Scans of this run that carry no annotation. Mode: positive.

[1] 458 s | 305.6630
BEGIN PEAKS
1. 95.0866,562
2. 112.9879,828
3. 157.1086,562
4. 162.9476,719
5. 172.9535,734
6. 184.0759,1000
7. 195.0434,516
8. 198.9720,625
9. 206.0875,625
10. 228.9756,547
END PEAKS

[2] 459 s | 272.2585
BEGIN PEAKS
1. 132.0324,70
2. 190.9620,93
3. 202.9463,66
4. 204.9590,62
5. 244.2629,230
6. 245.2694,91
7. 246.9875,68
8. 252.1278,62
9. 270.2521,62
10. 272.2602,1000
END PEAKS

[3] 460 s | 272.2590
BEGIN PEAKS
1. 90.0565,87
2. 104.1089,151
3. 161.0526,129
4. 178.9227,96
5. 192.9870,132
6. 215.1303,100
7. 244.2609,174
8. 254.2464,116
9. 263.1021,100
10. 272.2586,1000
END PEAKS

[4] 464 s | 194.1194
BEGIN PEAKS
1. 91.0531,146
2. 108.9781,46
3. 116.9647,151
4. 117.0595,121
5. 131.0040,293
6. 135.0467,138
7. 136.0513,130
8. 161.0699,134
9. 172.9565,125
10. 194.1193,1000
END PEAKS

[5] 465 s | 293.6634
BEGIN PEAKS
1. 77.0409,214
2. 104.1066,726
3. 112.9930,250
4. 131.0011,310
5. 180.2283,202
6. 184.0772,1000
7. 225.9871,208
8. 240.1009,333
9. 262.0945,292
10. 285.1600,286
END PEAKS

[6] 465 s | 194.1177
BEGIN PEAKS
1. 81.0700,109
2. 135.0458,78
3. 148.9920,89
4. 152.9362,86
5. 158.0219,121
6. 163.1143,121
7. 169.0352,78
8. 177.0158,195
9. 189.0372,117
10. 194.1196,1000
END PEAKS

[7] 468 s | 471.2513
BEGIN PEAKS
1. 83.0897,27
2. 134.9811,64
3. 136.9360,31
4. 140.0699,42
5. 191.9447,27
6. 246.9504,25
7. 293.0813,25
8. 337.1995,28
9. 337.2758,97
10. 471.2484,1000
END PEAKS

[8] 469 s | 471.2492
BEGIN PEAKS
1. 85.0294,57
2. 107.0863,45
3. 134.9824,75
4. 269.2260,34
5. 337.2755,109
6. 378.2845,43
7. 454.2473,34
8. 455.3284,33
9. 469.3624,45
10. 471.2513,1000
END PEAKS

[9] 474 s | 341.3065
BEGIN PEAKS
1. 85.0993,187
2. 151.0735,90
3. 163.0719,93
4. 210.8924,90
5. 211.7512,110
6. 303.2924,93
7. 326.1349,97
8. 335.6702,120
9. 339.2856,193
10. 341.3067,1000
END PEAKS

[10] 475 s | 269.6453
BEGIN PEAKS
1. 118.9194,223
2. 156.0893,379
3. 172.0632,252
4. 212.1460,369
5. 214.1575,1000
6. 228.2425,262
7. 228.9277,233
8. 240.1148,281
9. 244.2611,757
10. 245.0757,379
END PEAKS

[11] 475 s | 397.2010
BEGIN PEAKS
1. 101.0256,336
2. 107.0846,251
3. 111.0429,318
4. 119.0825,265
5. 133.1042,282
6. 135.0802,1000
7. 207.0996,1000
8. 263.1255,883
9. 395.2781,735
10. 397.1968,610
END PEAKS

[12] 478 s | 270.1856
BEGIN PEAKS
1. 128.0606,31
2. 152.9653,53
3. 166.0064,32
4. 186.1247,58
5. 210.0948,35
6. 212.1468,76
7. 214.1615,836
8. 215.1612,155
9. 223.0059,38
10. 270.1872,1000
END PEAKS

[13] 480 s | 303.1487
BEGIN PEAKS
1. 88.0392,937
2. 118.9201,376
3. 136.9312,1000
4. 154.9431,787
5. 172.9545,382
6. 190.9639,434
7. 228.9796,595
8. 246.9892,342
9. 292.1404,874
10. 301.1429,363
END PEAKS

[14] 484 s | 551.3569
BEGIN PEAKS
1. 207.9989,35
2. 341.3072,38
3. 367.3169,19
4. 443.2456,21
5. 461.2625,70
6. 465.2401,22
7. 527.9946,16
8. 548.2941,116
9. 549.3008,44
10. 551.3550,1000
END PEAKS

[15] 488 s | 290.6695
BEGIN PEAKS
1. 88.0390,667
2. 107.0695,1000
3. 166.9778,667
4. 177.1604,667
5. 240.0916,695
6. 254.1799,722
7. 256.0101,695
8. 259.1488,1000
9. 267.1190,861
10. 285.9610,695
END PEAKS

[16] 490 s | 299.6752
BEGIN PEAKS
1. 184.0771,1000
2. 210.9752,232
3. 211.2026,220
4. 216.9812,262
5. 240.0974,201
6. 251.9214,213
7. 285.2800,189
8. 290.9081,256
9. 291.1697,665
10. 293.7882,189
END PEAKS

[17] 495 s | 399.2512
BEGIN PEAKS
1. 113.0938,131
2. 135.0864,160
3. 143.0205,148
4. 219.1058,164
5. 263.1273,135
6. 269.1490,184
7. 271.1609,156
8. 372.2386,131
9. 389.7533,172
10. 399.2458,1000
END PEAKS

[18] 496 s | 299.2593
BEGIN PEAKS
1. 95.0818,141
2. 111.1150,214
3. 119.0883,145
4. 123.1252,184
5. 135.1214,162
6. 179.0786,201
7. 245.2265,175
8. 253.2514,150
9. 254.2593,214
10. 299.2608,1000
END PEAKS

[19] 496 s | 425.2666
BEGIN PEAKS
1. 113.0003,206
2. 169.0261,1000
3. 187.0374,107
4. 313.1872,49
5. 313.2740,879
6. 314.2791,200
7. 317.1852,51
8. 407.2589,349
9. 408.2581,73
10. 423.2429,76
END PEAKS

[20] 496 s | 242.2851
BEGIN PEAKS
1. 81.0712,64
2. 83.0429,51
3. 93.0593,44
4. 167.0280,42
5. 169.0273,44
6. 181.1060,46
7. 196.1118,61
8. 200.1962,250
9. 215.0898,55
10. 242.2866,1000
END PEAKS

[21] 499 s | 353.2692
BEGIN PEAKS
1. 86.0962,96
2. 163.1460,138
3. 165.1610,112
4. 184.0744,936
5. 243.2139,179
6. 261.2219,576
7. 264.2688,758
8. 343.2860,376
9. 351.2509,1000
10. 353.2708,381
END PEAKS

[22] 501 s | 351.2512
BEGIN PEAKS
1. 184.0729,1000
2. 206.1018,117
3. 256.2677,131
4. 264.2319,147
5. 264.2701,789
6. 265.2697,208
7. 343.2908,500
8. 343.7901,342
9. 349.1754,350
10. 351.2550,736
END PEAKS

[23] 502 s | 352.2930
BEGIN PEAKS
1. 125.0003,164
2. 184.0739,1000
3. 223.0045,76
4. 261.2256,108
5. 264.2690,649
6. 265.2739,103
7. 315.1682,125
8. 343.2905,202
9. 343.7892,97
10. 344.2878,86
END PEAKS

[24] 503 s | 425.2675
BEGIN PEAKS
1. 112.9995,357
2. 169.0258,943
3. 187.0454,131
4. 203.1291,101
5. 303.6678,109
6. 313.2748,1000
7. 314.2734,149
8. 341.1830,133
9. 407.2538,510
10. 408.2637,123
END PEAKS

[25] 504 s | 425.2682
BEGIN PEAKS
1. 112.9997,241
2. 169.0271,642
3. 171.1174,46
4. 187.0353,66
5. 268.1342,48
6. 313.2727,1000
7. 333.1513,61
8. 371.7733,64
9. 391.2422,49
10. 407.2581,268
END PEAKS

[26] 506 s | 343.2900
BEGIN PEAKS
1. 125.0068,249
2. 184.0717,1000
3. 191.1823,172
4. 237.2214,237
5. 239.2712,201
6. 247.1377,189
7. 264.2740,598
8. 275.8019,225
9. 299.2698,195
10. 341.2330,343
END PEAKS

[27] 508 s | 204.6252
BEGIN PEAKS
1. 81.0685,58
2. 111.0855,48
3. 111.1197,46
4. 121.1034,79
5. 131.0037,258
6. 149.0118,459
7. 149.1357,64
8. 167.0220,293
9. 193.1180,1000
10. 202.1224,162
END PEAKS

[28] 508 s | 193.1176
BEGIN PEAKS
1. 100.9924,104
2. 131.0007,225
3. 132.0054,117
4. 136.9752,92
5. 149.0091,438
6. 149.1317,92
7. 168.9791,171
8. 170.9736,96
9. 177.9796,137
10. 193.1206,1000
END PEAKS

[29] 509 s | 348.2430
BEGIN PEAKS
1. 112.0284,44
2. 223.0506,80
3. 237.2225,98
4. 293.1766,46
5. 311.1886,296
6. 311.2496,47
7. 312.1973,53
8. 329.1974,146
9. 329.2691,63
10. 348.2426,1000
END PEAKS

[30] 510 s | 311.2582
BEGIN PEAKS
1. 83.0826,127
2. 142.9815,141
3. 149.1301,174
4. 179.0357,146
5. 205.1359,150
6. 237.2169,150
7. 239.1039,146
8. 272.1694,169
9. 300.1953,155
10. 311.2541,1000
END PEAKS

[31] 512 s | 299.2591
BEGIN PEAKS
1. 82.0803,935
2. 95.0476,652
3. 121.0263,609
4. 137.1355,587
5. 162.0681,804
6. 170.1261,587
7. 212.1500,826
8. 264.2404,587
9. 281.2515,1000
10. 282.2745,543
END PEAKS

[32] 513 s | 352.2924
BEGIN PEAKS
1. 95.0843,81
2. 125.0000,74
3. 184.0739,1000
4. 185.0727,83
5. 264.2686,380
6. 265.2724,104
7. 309.1687,61
8. 343.2811,104
9. 343.7907,100
10. 344.3004,81
END PEAKS

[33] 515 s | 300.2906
BEGIN PEAKS
1. 102.0185,95
2. 254.9075,108
3. 255.0751,98
4. 266.1393,85
5. 269.1367,108
6. 273.1268,85
7. 282.2755,105
8. 283.2586,249
9. 291.1718,92
10. 300.2924,1000
END PEAKS

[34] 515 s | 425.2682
BEGIN PEAKS
1. 85.0268,57
2. 144.1034,63
3. 169.0248,57
4. 177.1633,41
5. 313.2724,78
6. 369.3003,59
7. 383.1581,39
8. 394.4013,39
9. 422.7611,58
10. 425.2688,1000
END PEAKS

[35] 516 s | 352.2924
BEGIN PEAKS
1. 125.0001,85
2. 184.0738,1000
3. 185.0742,100
4. 257.2634,158
5. 263.2389,115
6. 264.2710,833
7. 265.2663,169
8. 266.2753,83
9. 331.3024,127
10. 343.2827,196
END PEAKS

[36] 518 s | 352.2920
BEGIN PEAKS
1. 95.0883,71
2. 124.9998,66
3. 184.0738,1000
4. 185.0776,135
5. 256.2639,107
6. 263.2394,68
7. 264.2694,605
8. 265.2747,122
9. 343.2865,216
10. 343.7931,111
END PEAKS

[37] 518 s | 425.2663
BEGIN PEAKS
1. 85.0266,599
2. 85.1030,183
3. 184.0703,202
4. 313.2735,510
5. 316.1342,144
6. 355.3914,140
7. 369.2973,269
8. 406.2949,144
9. 407.2565,198
10. 425.2653,1000
END PEAKS

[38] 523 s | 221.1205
BEGIN PEAKS
1. 131.0029,93
2. 145.0471,93
3. 149.0098,281
4. 151.0495,101
5. 167.0223,209
6. 168.0284,128
7. 175.0922,154
8. 197.1073,156
9. 212.1213,104
10. 221.1209,1000
END PEAKS

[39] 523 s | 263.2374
BEGIN PEAKS
1. 81.0723,243
2. 137.1325,128
3. 146.9986,147
4. 155.1416,124
5. 185.0283,119
6. 189.1644,128
7. 206.1244,124
8. 221.1195,110
9. 245.2278,183
10. 263.2391,1000
END PEAKS

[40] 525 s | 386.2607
BEGIN PEAKS
1. 81.0745,87
2. 95.0850,121
3. 149.0141,104
4. 167.0209,89
5. 200.1130,111
6. 209.1209,121
7. 319.1920,94
8. 337.2010,132
9. 343.1939,89
10. 386.2574,1000
END PEAKS

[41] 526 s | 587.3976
BEGIN PEAKS
1. 131.0008,67
2. 149.0114,112
3. 181.1051,68
4. 209.1218,264
5. 218.1265,133
6. 343.1985,141
7. 361.2063,83
8. 398.2608,1000
9. 398.7607,664
10. 399.2598,180
END PEAKS

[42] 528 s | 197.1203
BEGIN PEAKS
1. 81.0687,227
2. 93.0697,129
3. 95.0848,154
4. 97.0690,114
5. 123.1221,110
6. 130.9999,176
7. 149.0132,695
8. 150.0128,125
9. 167.0217,1000
10. 197.1230,684
END PEAKS

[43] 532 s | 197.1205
BEGIN PEAKS
1. 81.0694,83
2. 95.0841,228
3. 99.0814,73
4. 113.0986,88
5. 123.1179,125
6. 131.0037,363
7. 149.0121,845
8. 167.0234,533
9. 185.0353,148
10. 197.1210,1000
END PEAKS

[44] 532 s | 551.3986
BEGIN PEAKS
1. 149.0142,43
2. 197.1187,81
3. 206.1235,88
4. 243.1442,75
5. 337.2050,320
6. 374.2593,1000
7. 374.7595,347
8. 375.2617,91
9. 548.9144,46
10. 551.3997,203
END PEAKS

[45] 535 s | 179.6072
BEGIN PEAKS
1. 81.0698,73
2. 95.0833,59
3. 107.0757,43
4. 109.0309,61
5. 140.0716,62
6. 155.0795,47
7. 165.0862,137
8. 168.1004,1000
9. 177.1040,472
10. 177.2260,62
END PEAKS

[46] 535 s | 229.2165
BEGIN PEAKS
1. 89.0633,156
2. 99.1224,105
3. 117.0944,115
4. 133.0005,86
5. 166.9843,96
6. 175.1458,86
7. 181.9554,99
8. 191.1649,102
9. 200.9366,115
10. 229.2134,1000
END PEAKS

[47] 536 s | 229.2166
BEGIN PEAKS
1. 83.0830,81
2. 97.1015,108
3. 122.0870,81
4. 143.1083,78
5. 145.1048,78
6. 175.0443,108
7. 181.9798,93
8. 192.0490,73
9. 211.0989,70
10. 229.2184,1000
END PEAKS

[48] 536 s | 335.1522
BEGIN PEAKS
1. 157.0134,219
2. 191.0001,154
3. 201.0057,188
4. 225.0402,279
5. 227.0574,170
6. 243.0444,217
7. 279.0911,248
8. 317.1804,201
9. 333.1506,292
10. 335.1505,1000
END PEAKS

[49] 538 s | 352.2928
BEGIN PEAKS
1. 184.0726,1000
2. 256.2641,131
3. 263.2347,81
4. 264.2685,677
5. 265.2700,209
6. 335.1894,88
7. 337.2704,106
8. 343.2886,298
9. 343.7897,156
10. 350.2677,129
END PEAKS

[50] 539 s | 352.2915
BEGIN PEAKS
1. 95.0837,72
2. 124.9998,58
3. 184.0740,1000
4. 245.2182,59
5. 256.2681,77
6. 264.2354,89
7. 264.2700,599
8. 332.3107,68
9. 343.2780,186
10. 350.2649,84
END PEAKS

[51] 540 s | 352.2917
BEGIN PEAKS
1. 85.1017,53
2. 124.9992,149
3. 184.0755,1000
4. 185.0800,137
5. 256.2665,77
6. 264.2689,711
7. 265.2723,194
8. 323.1796,57
9. 343.2834,80
10. 343.7863,75
END PEAKS

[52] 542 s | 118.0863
BEGIN PEAKS
1. 117.0730,79
2. 117.9165,52
3. 117.9610,163
4. 118.0856,1000
END PEAKS

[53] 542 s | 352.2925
BEGIN PEAKS
1. 77.0098,45
2. 184.0735,1000
3. 185.0899,49
4. 264.2219,66
5. 264.2694,639
6. 265.2685,62
7. 266.2773,62
8. 308.2373,58
9. 343.2904,84
10. 343.7874,95
END PEAKS

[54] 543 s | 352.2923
BEGIN PEAKS
1. 86.0944,84
2. 125.0009,114
3. 184.0728,1000
4. 185.0939,74
5. 245.2269,63
6. 264.2691,594
7. 265.2738,146
8. 310.1717,61
9. 343.2896,206
10. 343.7938,70
END PEAKS

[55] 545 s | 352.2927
BEGIN PEAKS
1. 124.9977,55
2. 184.0732,1000
3. 256.2644,139
4. 264.2688,560
5. 265.2701,87
6. 331.3035,67
7. 343.2900,297
8. 343.7947,78
9. 344.2944,97
10. 350.7628,58
END PEAKS

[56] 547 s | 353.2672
BEGIN PEAKS
1. 86.0948,60
2. 131.0853,64
3. 184.0735,1000
4. 264.2707,543
5. 265.2744,199
6. 303.1922,52
7. 329.1614,57
8. 343.2867,273
9. 351.2631,143
10. 353.2677,671
END PEAKS

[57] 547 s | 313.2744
BEGIN PEAKS
1. 97.0985,44
2. 103.0722,127
3. 149.0602,64
4. 166.9981,46
5. 169.1235,59
6. 259.1104,77
7. 295.1865,70
8. 296.2276,57
9. 304.6888,75
10. 313.2768,1000
END PEAKS

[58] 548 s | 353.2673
BEGIN PEAKS
1. 125.0018,117
2. 184.0750,709
3. 264.2672,396
4. 265.2738,161
5. 321.2389,93
6. 329.1626,119
7. 343.2884,443
8. 343.7874,172
9. 351.2625,114
10. 353.2669,1000
END PEAKS

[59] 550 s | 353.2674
BEGIN PEAKS
1. 181.0558,113
2. 184.0745,1000
3. 264.2686,418
4. 311.1599,122
5. 311.1910,123
6. 329.1658,408
7. 330.1659,118
8. 331.1581,144
9. 343.2900,225
10. 353.2652,343
END PEAKS

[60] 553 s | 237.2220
BEGIN PEAKS
1. 77.0395,68
2. 85.0989,68
3. 93.0707,110
4. 97.0980,71
5. 125.0947,88
6. 166.9486,79
7. 210.1237,74
8. 219.2130,246
9. 226.9407,91
10. 237.2245,1000
END PEAKS

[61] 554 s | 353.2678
BEGIN PEAKS
1. 90.0542,171
2. 184.0745,860
3. 264.2689,319
4. 265.2743,85
5. 329.1651,299
6. 331.1605,64
7. 343.2821,125
8. 343.7889,75
9. 351.2559,88
10. 353.2666,1000
END PEAKS

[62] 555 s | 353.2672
BEGIN PEAKS
1. 86.0969,20
2. 184.0738,195
3. 264.2697,116
4. 265.2730,35
5. 329.1588,32
6. 343.2892,30
7. 343.7899,32
8. 350.7617,23
9. 351.2608,45
10. 353.2666,1000
END PEAKS

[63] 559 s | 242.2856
BEGIN PEAKS
1. 99.1160,50
2. 100.1171,42
3. 161.0444,54
4. 177.9859,44
5. 181.0997,36
6. 195.2120,52
7. 211.0525,40
8. 242.2862,1000
END PEAKS

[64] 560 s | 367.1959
BEGIN PEAKS
1. 85.1038,51
2. 145.1001,37
3. 179.1108,58
4. 313.2069,45
5. 329.2531,111
6. 338.2466,46
7. 349.7461,64
8. 350.2599,43
9. 365.1501,58
10. 367.1969,1000
END PEAKS

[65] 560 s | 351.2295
BEGIN PEAKS
1. 144.0460,59
2. 184.0744,879
3. 239.2412,56
4. 264.2700,418
5. 313.2129,56
6. 331.2196,97
7. 343.2903,245
8. 343.7923,97
9. 349.2512,90
10. 351.2305,1000
END PEAKS

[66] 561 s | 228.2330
BEGIN PEAKS
1. 83.0862,31
2. 84.0611,45
3. 84.0818,34
4. 95.0870,48
5. 97.1022,46
6. 166.9843,113
7. 178.1632,31
8. 180.0743,37
9. 202.1114,34
10. 228.2336,1000
END PEAKS

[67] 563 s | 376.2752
BEGIN PEAKS
1. 112.0291,133
2. 121.1011,67
3. 223.0507,80
4. 244.1521,79
5. 265.2533,129
6. 339.2177,270
7. 339.2838,84
8. 357.2310,91
9. 357.3094,74
10. 376.2758,1000
END PEAKS

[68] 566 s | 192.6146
BEGIN PEAKS
1. 107.0852,244
2. 123.0382,151
3. 127.0071,136
4. 137.0555,457
5. 143.0559,167
6. 152.0594,151
7. 157.0703,233
8. 181.1060,1000
9. 189.0558,151
10. 190.1119,585
END PEAKS

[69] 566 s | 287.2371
BEGIN PEAKS
1. 106.0841,127
2. 115.0486,123
3. 159.1211,112
4. 177.1635,105
5. 213.1660,116
6. 243.2126,98
7. 244.2192,101
8. 256.8100,98
9. 269.2443,134
10. 287.2399,1000
END PEAKS

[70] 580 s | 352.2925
BEGIN PEAKS
1. 159.0403,56
2. 184.0735,1000
3. 185.0805,84
4. 256.2669,73
5. 264.2696,507
6. 265.2720,133
7. 343.2862,239
8. 343.7869,121
9. 350.3014,96
10. 352.2903,74
END PEAKS

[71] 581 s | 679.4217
BEGIN PEAKS
1. 177.0914,25
2. 184.0730,338
3. 335.1813,19
4. 371.2703,25
5. 372.2845,19
6. 495.3788,18
7. 676.3943,20
8. 677.3850,23
9. 677.4249,28
10. 679.4189,1000
END PEAKS

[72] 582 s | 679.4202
BEGIN PEAKS
1. 184.0737,246
2. 185.0734,16
3. 258.9540,15
4. 267.1238,15
5. 301.1770,13
6. 381.9423,14
7. 471.3185,14
8. 547.3231,15
9. 677.4119,27
10. 679.4177,1000
END PEAKS

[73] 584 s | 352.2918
BEGIN PEAKS
1. 86.0951,81
2. 125.0020,160
3. 149.1302,77
4. 184.0730,1000
5. 264.2726,593
6. 265.2708,212
7. 321.1844,93
8. 331.3037,143
9. 343.2133,108
10. 343.2920,220
END PEAKS

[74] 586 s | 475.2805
BEGIN PEAKS
1. 134.9824,108
2. 184.0722,50
3. 288.0454,37
4. 307.1079,38
5. 326.9450,38
6. 341.3094,120
7. 381.3077,38
8. 472.3443,36
9. 473.3015,67
10. 475.2814,1000
END PEAKS

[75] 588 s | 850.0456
BEGIN PEAKS
1. 184.0713,92
2. 212.9165,56
3. 385.2731,158
4. 386.2878,71
5. 675.9731,141
6. 808.0018,1000
7. 808.9909,170
8. 831.4894,90
9. 846.5804,71
10. 850.0435,386
END PEAKS

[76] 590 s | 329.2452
BEGIN PEAKS
1. 121.1050,93
2. 129.0669,54
3. 159.1193,87
4. 218.2041,79
5. 232.8738,56
6. 233.1537,67
7. 265.1638,61
8. 286.3173,60
9. 327.2823,67
10. 329.2422,1000
END PEAKS

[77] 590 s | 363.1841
BEGIN PEAKS
1. 140.9823,227
2. 174.9901,231
3. 177.0257,141
4. 179.0170,147
5. 189.0061,318
6. 229.0384,134
7. 267.0944,258
8. 345.2145,127
9. 361.1856,264
10. 363.1842,1000
END PEAKS

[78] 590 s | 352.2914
BEGIN PEAKS
1. 86.0976,134
2. 95.0825,131
3. 124.9989,199
4. 147.0801,71
5. 184.0733,1000
6. 185.0824,111
7. 264.2386,106
8. 264.2722,579
9. 265.2728,106
10. 295.2034,73
END PEAKS

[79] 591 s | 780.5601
BEGIN PEAKS
1. 125.0010,31
2. 146.9830,20
3. 184.0737,1000
4. 185.0768,35
5. 633.8577,20
6. 776.5637,22
7. 777.5515,20
8. 778.5261,21
9. 778.5475,20
10. 780.5550,240
END PEAKS

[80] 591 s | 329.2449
BEGIN PEAKS
1. 79.0551,127
2. 109.1033,119
3. 121.1017,141
4. 149.0601,141
5. 189.1644,127
6. 205.1226,161
7. 247.1729,130
8. 295.2400,150
9. 313.2550,161
10. 329.2405,1000
END PEAKS

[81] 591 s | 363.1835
BEGIN PEAKS
1. 161.0164,170
2. 170.9948,174
3. 174.9907,292
4. 189.0044,337
5. 203.0191,215
6. 225.0382,163
7. 229.0354,330
8. 267.0878,292
9. 361.1764,444
10. 363.1799,1000
END PEAKS

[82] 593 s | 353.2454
BEGIN PEAKS
1. 125.0009,45
2. 170.1926,45
3. 184.0735,1000
4. 264.2690,555
5. 265.2705,215
6. 331.3008,73
7. 343.2877,267
8. 343.7820,98
9. 351.2003,42
10. 353.2469,547
END PEAKS

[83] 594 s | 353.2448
BEGIN PEAKS
1. 85.1024,92
2. 184.0737,1000
3. 185.0736,85
4. 264.2410,130
5. 264.2697,727
6. 331.3006,93
7. 343.2863,239
8. 343.7879,130
9. 351.2242,66
10. 353.2491,169
END PEAKS

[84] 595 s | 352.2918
BEGIN PEAKS
1. 153.0893,88
2. 184.0733,1000
3. 215.0705,103
4. 256.2611,121
5. 264.1856,88
6. 264.2671,663
7. 265.2724,121
8. 331.3026,214
9. 343.2775,245
10. 343.7832,175
END PEAKS

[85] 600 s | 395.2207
BEGIN PEAKS
1. 174.9906,231
2. 177.0097,197
3. 189.0051,158
4. 349.1898,309
5. 353.2843,155
6. 354.1945,159
7. 367.1985,493
8. 372.2046,408
9. 374.2048,216
10. 393.3001,1000
END PEAKS

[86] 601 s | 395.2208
BEGIN PEAKS
1. 173.0099,83
2. 174.9892,167
3. 189.0089,135
4. 191.0242,82
5. 331.1817,95
6. 349.1938,237
7. 367.1974,258
8. 372.2049,182
9. 374.1989,80
10. 393.2988,1000
END PEAKS

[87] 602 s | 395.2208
BEGIN PEAKS
1. 174.9906,85
2. 177.0051,73
3. 189.0054,150
4. 331.1810,116
5. 349.1878,196
6. 353.2902,75
7. 367.1973,231
8. 372.2051,265
9. 374.2046,89
10. 393.2969,1000
END PEAKS

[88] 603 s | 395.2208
BEGIN PEAKS
1. 145.0106,115
2. 173.0115,192
3. 174.9930,295
4. 189.0059,159
5. 331.1804,243
6. 347.1943,119
7. 349.1875,262
8. 367.1990,521
9. 372.2034,386
10. 393.2991,1000
END PEAKS

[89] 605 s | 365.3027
BEGIN PEAKS
1. 149.0220,108
2. 171.0345,127
3. 203.0009,138
4. 251.1094,108
5. 309.2835,112
6. 363.1913,196
7. 363.2294,108
8. 363.2869,135
9. 363.3205,142
10. 365.3050,1000
END PEAKS

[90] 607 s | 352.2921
BEGIN PEAKS
1. 184.0721,1000
2. 185.0806,207
3. 224.1802,121
4. 264.2701,599
5. 311.1380,100
6. 313.1725,103
7. 331.3110,189
8. 332.8040,97
9. 343.2844,239
10. 350.2650,103
END PEAKS

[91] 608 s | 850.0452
BEGIN PEAKS
1. 119.0862,85
2. 184.0684,174
3. 385.2735,212
4. 655.9718,99
5. 675.9785,160
6. 807.9130,121
7. 808.0044,1000
8. 809.0027,190
9. 846.5303,127
10. 850.0526,422
END PEAKS

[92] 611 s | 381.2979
BEGIN PEAKS
1. 185.0100,105
2. 189.0067,207
3. 199.0302,74
4. 203.0176,79
5. 339.1821,236
6. 357.1952,569
7. 358.1959,81
8. 359.1901,100
9. 379.2901,78
10. 381.2971,1000
END PEAKS

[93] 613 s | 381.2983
BEGIN PEAKS
1. 174.9911,190
2. 189.0090,380
3. 203.0206,165
4. 337.1718,181
5. 338.3424,229
6. 339.1823,497
7. 357.1935,977
8. 358.1945,140
9. 359.1903,390
10. 381.2989,1000
END PEAKS

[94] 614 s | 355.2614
BEGIN PEAKS
1. 99.0584,35
2. 142.9667,36
3. 145.1050,69
4. 184.0716,48
5. 263.1640,37
6. 314.3014,37
7. 340.8074,36
8. 353.2364,53
9. 353.2795,121
10. 355.2620,1000
END PEAKS

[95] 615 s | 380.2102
BEGIN PEAKS
1. 174.9899,284
2. 185.0121,213
3. 189.0047,435
4. 199.0271,136
5. 203.0189,210
6. 213.0344,100
7. 335.1525,106
8. 339.1825,296
9. 357.1925,1000
10. 359.1961,150
END PEAKS

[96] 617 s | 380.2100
BEGIN PEAKS
1. 171.0098,150
2. 173.0110,150
3. 184.9879,203
4. 189.0075,153
5. 198.9999,170
6. 203.0241,367
7. 212.0392,173
8. 339.1755,203
9. 357.1930,1000
10. 359.1844,333
END PEAKS

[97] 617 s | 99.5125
BEGIN PEAKS
1. 88.0049,1000
2. 97.0054,964
3. 97.0591,821
END PEAKS

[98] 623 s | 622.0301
BEGIN PEAKS
1. 243.9375,56
2. 247.9282,87
3. 290.9272,110
4. 331.9592,63
5. 349.9722,64
6. 475.9934,129
7. 540.0083,130
8. 619.3691,104
9. 620.3707,57
10. 622.0253,1000
END PEAKS

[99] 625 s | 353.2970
BEGIN PEAKS
1. 151.1543,75
2. 171.1191,65
3. 184.0738,1000
4. 264.2655,302
5. 265.2532,77
6. 265.2794,73
7. 317.0547,67
8. 331.3050,197
9. 332.3080,131
10. 343.7802,85
END PEAKS

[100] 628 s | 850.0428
BEGIN PEAKS
1. 105.0603,59
2. 184.0748,243
3. 385.2790,101
4. 386.2813,81
5. 543.9604,123
6. 807.9950,1000
7. 809.0075,220
8. 830.4415,59
9. 846.5275,76
10. 850.0463,473
END PEAKS

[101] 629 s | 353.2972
BEGIN PEAKS
1. 83.0863,113
2. 125.0007,323
3. 184.0732,1000
4. 234.1849,180
5. 239.2349,146
6. 264.2640,221
7. 331.3080,108
8. 333.2788,93
9. 343.2870,93
10. 351.2861,113
END PEAKS

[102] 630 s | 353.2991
BEGIN PEAKS
1. 86.0985,128
2. 125.0005,98
3. 184.0730,1000
4. 185.0701,79
5. 256.2657,156
6. 264.2634,184
7. 331.3083,84
8. 345.2331,63
9. 351.2249,72
10. 351.2909,142
END PEAKS

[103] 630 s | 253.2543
BEGIN PEAKS
1. 83.0854,924
2. 84.0779,415
3. 85.1014,377
4. 109.1042,1000
5. 137.1316,321
6. 160.9512,340
7. 238.2605,340
8. 247.9029,585
END PEAKS

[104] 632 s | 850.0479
BEGIN PEAKS
1. 262.0581,54
2. 543.9670,102
3. 583.9726,71
4. 652.5580,62
5. 675.9800,138
6. 676.9850,57
7. 805.5313,66
8. 808.0020,1000
9. 809.0045,114
10. 850.0545,407
END PEAKS

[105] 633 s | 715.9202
BEGIN PEAKS
1. 126.0562,280
2. 138.0532,164
3. 144.0638,381
4. 184.0729,592
5. 186.0759,405
6. 204.0868,964
7. 264.2699,1000
8. 265.2691,185
9. 282.2771,150
10. 520.5168,323
END PEAKS

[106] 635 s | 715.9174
BEGIN PEAKS
1. 126.0544,147
2. 138.0536,119
3. 144.0652,114
4. 184.0760,1000
5. 204.0861,774
6. 264.2682,513
7. 265.2724,145
8. 520.5123,126
9. 575.5031,312
10. 576.5148,177
END PEAKS

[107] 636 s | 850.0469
BEGIN PEAKS
1. 327.2830,61
2. 415.2843,67
3. 434.0453,63
4. 451.9546,67
5. 551.5020,68
6. 655.9529,81
7. 807.9946,1000
8. 808.9919,145
9. 847.5173,70
10. 850.0500,268
END PEAKS

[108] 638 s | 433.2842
BEGIN PEAKS
1. 184.0734,161
2. 187.1012,159
3. 188.0964,184
4. 191.0041,114
5. 211.0241,136
6. 216.1368,314
7. 375.2072,279
8. 377.2219,109
9. 419.2563,141
10. 433.2903,1000
END PEAKS

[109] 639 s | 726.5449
BEGIN PEAKS
1. 146.9834,166
2. 184.0741,1000
3. 364.2725,123
4. 544.5052,167
5. 585.5221,550
6. 586.5338,174
7. 666.4863,137
8. 668.4997,205
9. 669.5038,123
10. 726.5495,644
END PEAKS

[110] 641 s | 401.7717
BEGIN PEAKS
1. 145.0593,164
2. 184.0747,732
3. 382.7294,148
4. 388.7621,196
5. 389.2593,356
6. 390.2677,1000
7. 390.7714,304
8. 391.2591,444
9. 399.3049,236
10. 400.2241,160
END PEAKS

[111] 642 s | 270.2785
BEGIN PEAKS
1. 123.1180,90
2. 161.1368,70
3. 201.8651,67
4. 227.0429,50
5. 253.9347,61
6. 268.1665,67
7. 268.2667,70
8. 270.2773,1000
END PEAKS

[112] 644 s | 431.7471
BEGIN PEAKS
1. 86.0980,631
2. 140.9826,464
3. 163.0143,476
4. 174.9930,929
5. 180.1470,452
6. 184.0762,1000
7. 203.0048,571
8. 277.0685,512
9. 382.1673,726
10. 429.2759,548
END PEAKS

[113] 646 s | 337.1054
BEGIN PEAKS
1. 163.1075,134
2. 165.9814,130
3. 209.1470,139
4. 219.8762,139
5. 249.9218,120
6. 275.2679,88
7. 304.0142,125
8. 314.0547,171
9. 335.2895,97
10. 337.1075,1000
END PEAKS

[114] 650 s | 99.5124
BEGIN PEAKS
1. 88.0020,349
2. 97.0088,1000
END PEAKS

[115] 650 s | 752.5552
BEGIN PEAKS
1. 184.0736,1000
2. 359.2637,125
3. 361.2759,54
4. 387.2931,116
5. 388.2847,51
6. 392.2921,68
7. 609.5237,106
8. 611.5408,212
9. 750.5378,246
10. 752.5532,236
END PEAKS

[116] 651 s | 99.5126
BEGIN PEAKS
1. 74.9353,233
2. 88.0015,200
3. 97.0113,1000
4. 98.0059,458
END PEAKS

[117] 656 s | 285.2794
BEGIN PEAKS
1. 85.1020,86
2. 117.0934,64
3. 153.1254,40
4. 167.1438,43
5. 201.1853,79
6. 210.8874,40
7. 238.8790,53
8. 261.8937,40
9. 279.9056,55
10. 285.2807,1000
END PEAKS

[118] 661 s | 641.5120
BEGIN PEAKS
1. 158.9925,31
2. 242.2768,55
3. 368.1620,33
4. 391.2537,36
5. 573.3497,33
6. 592.4039,32
7. 637.9407,33
8. 639.3451,41
9. 639.8504,48
10. 641.5125,1000
END PEAKS

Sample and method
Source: Mus musculus
MS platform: Bruker impact HD (Q-TOF)
Study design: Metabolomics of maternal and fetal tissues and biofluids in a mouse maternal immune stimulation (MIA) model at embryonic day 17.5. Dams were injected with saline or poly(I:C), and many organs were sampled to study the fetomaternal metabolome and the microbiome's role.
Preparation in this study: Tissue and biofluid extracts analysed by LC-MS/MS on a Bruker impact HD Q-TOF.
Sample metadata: time: embryonic day 17.5; material: maternal small intestine; treatment: poly(I:C) (maternal immune stimulation)
Title: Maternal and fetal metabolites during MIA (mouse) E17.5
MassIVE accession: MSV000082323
